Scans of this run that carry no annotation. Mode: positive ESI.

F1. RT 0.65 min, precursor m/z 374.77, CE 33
290.77 100
301.19 6

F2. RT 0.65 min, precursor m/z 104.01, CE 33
103.99 100

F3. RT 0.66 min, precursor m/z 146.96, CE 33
130.01 100

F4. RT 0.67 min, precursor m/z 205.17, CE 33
169.10 7
169.94 40
186.10 11
187.10 100
188.07 4

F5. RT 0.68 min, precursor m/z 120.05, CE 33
73.88 94
101.94 100
119.87 60

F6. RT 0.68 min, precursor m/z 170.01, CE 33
55.94 5
73.78 30
77.84 82
78.90 3
102.02 5
122.97 11
133.91 6
141.06 9
150.99 18
152.02 100
153.04 6

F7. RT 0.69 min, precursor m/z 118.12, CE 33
98.92 1
99.96 3
117.96 100

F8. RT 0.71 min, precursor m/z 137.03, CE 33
80.97 3
90.92 35
92.81 5
94.98 4
99.93 2
108.40 7
109.00 12
118.89 100
136.98 16

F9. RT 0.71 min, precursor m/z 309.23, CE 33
273.22 21
274.22 3
291.11 100
292.19 13

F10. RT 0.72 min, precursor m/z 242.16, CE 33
79.90 100

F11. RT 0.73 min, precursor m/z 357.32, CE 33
142.07 4
152.02 3
169.98 3
229.17 100
230.20 10
258.14 9
280.30 2
298.29 25
299.26 4
339.38 4

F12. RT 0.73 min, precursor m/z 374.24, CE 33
170.04 9
338.34 39
339.20 100
356.20 4
357.14 6

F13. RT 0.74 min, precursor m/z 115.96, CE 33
69.88 30
96.91 1
116.00 100

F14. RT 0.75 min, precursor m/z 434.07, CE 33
162.89 2
254.94 69
416.54 28
417.16 100

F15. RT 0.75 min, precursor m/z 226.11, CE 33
102.93 22
123.82 100
124.95 6

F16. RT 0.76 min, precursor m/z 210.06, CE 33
193.06 100

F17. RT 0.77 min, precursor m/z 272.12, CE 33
255.00 100

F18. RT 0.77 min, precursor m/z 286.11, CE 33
123.93 100
251.00 13
268.92 9

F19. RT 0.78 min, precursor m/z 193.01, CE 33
94.97 2
128.96 5
139.07 5
146.90 100
156.87 89
164.73 10
174.90 17

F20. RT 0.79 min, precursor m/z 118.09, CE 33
99.97 18
100.92 100
117.96 68

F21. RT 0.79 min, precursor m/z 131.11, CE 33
114.00 100
130.99 14

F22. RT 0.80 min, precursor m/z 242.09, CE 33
188.92 17
206.26 3
206.87 16
224.00 100
224.92 29

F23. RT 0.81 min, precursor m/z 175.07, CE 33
83.92 8
111.85 100
115.02 3
128.02 42
128.97 82
156.98 31

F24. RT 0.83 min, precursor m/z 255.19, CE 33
122.88 100

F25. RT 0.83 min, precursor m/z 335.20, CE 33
123.06 100

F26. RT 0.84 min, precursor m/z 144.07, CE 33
83.92 100
85.01 3
124.86 6
126.92 3
144.01 38

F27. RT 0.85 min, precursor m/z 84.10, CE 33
83.90 100

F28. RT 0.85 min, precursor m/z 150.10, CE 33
87.99 1
102.96 3
103.99 1
107.01 1
112.96 1
120.89 3
122.03 4
123.08 17
131.02 6
131.95 14
133.05 4
150.04 100

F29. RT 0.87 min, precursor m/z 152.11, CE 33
122.93 34
124.09 7
133.01 6
134.83 100
152.12 4

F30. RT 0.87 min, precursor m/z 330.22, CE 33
162.91 3
217.08 2
241.04 5
259.02 40
276.94 8
295.02 100
312.30 3
313.04 8

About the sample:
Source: Nicotiana tabacum
Material: leaf
Method: LC-MS positive ion mode, Thermo LTQ
Strain: White Burley
Study: M-CMV infected Nicotiana tabacum
